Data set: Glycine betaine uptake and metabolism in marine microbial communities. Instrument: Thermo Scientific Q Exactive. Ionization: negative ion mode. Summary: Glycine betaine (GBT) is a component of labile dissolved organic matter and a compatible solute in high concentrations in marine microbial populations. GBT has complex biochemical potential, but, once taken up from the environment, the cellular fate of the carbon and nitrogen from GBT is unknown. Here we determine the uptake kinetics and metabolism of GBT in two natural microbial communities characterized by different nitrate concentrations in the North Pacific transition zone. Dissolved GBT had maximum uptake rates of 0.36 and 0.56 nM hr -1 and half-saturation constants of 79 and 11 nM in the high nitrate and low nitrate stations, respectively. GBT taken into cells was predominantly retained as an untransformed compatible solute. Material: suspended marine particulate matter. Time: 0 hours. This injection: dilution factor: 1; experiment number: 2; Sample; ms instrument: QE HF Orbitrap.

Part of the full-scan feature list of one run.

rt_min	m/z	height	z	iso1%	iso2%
12.52	175.062	3.2e5	-	-	-
12.52	189.078	2.9e5	-	-	-
12.52	121.040	1.8e5	-	-	-
12.52	256.911	1.6e5	-	-	-
12.52	134.071	1.4e5	-	-	-
12.52	80.916	1.3e5	-	-	-
12.52	244.904	1.3e5	-	-	-
12.52	88.003	1.3e5	-	-	-
12.52	236.915	1.2e5	-	-	-
12.53	68.013	6.3e5	-	-	-
12.53	82.029	6.2e5	-	-	-
12.53	92.024	5.8e5	-	-	-
12.53	136.051	5.3e5	-	-	-
12.53	81.045	4.3e5	-	-	-
12.53	86.024	4.2e5	-	-	-
12.53	82.040	3.9e5	-	-	-
12.53	95.024	3.5e5	-	-	-
12.53	124.051	3.2e5	-	-	-
12.53	125.035	2.7e5	-	-	-
12.53	97.040	2.3e5	-	-	-
12.53	177.077	2.1e5	-	-	-
12.53	85.028	1.7e5	-	-	-
12.53	122.047	1.5e5	-	-	-
12.53	201.078	1.4e5	-	-	-
12.53	146.024	1.0e5	-	-	-
12.55	147.029	4.7e5	-	-	-
12.55	60.957	2.7e5	-	-	-
12.55	338.896	1.9e5	-	-	-
12.55	286.889	1.9e5	-	-	-
12.55	134.981	1.6e5	-	-	-
12.56	253.903	1.9e5	-	-	-
12.56	60.975	1.4e5	-	-	-
12.56	198.956	1.2e5	-	-	-
12.58	171.015	5.9e5	-	-	-
12.58	77.053	2.6e5	-	-	-
12.58	203.928	1.5e5	-	-	-
12.58	262.908	1.2e5	-	-	-
12.58	249.970	1.1e5	-	-	-
12.60	60.870	6.8e5	-	-	-
12.60	107.024	3.6e5	-	-	-
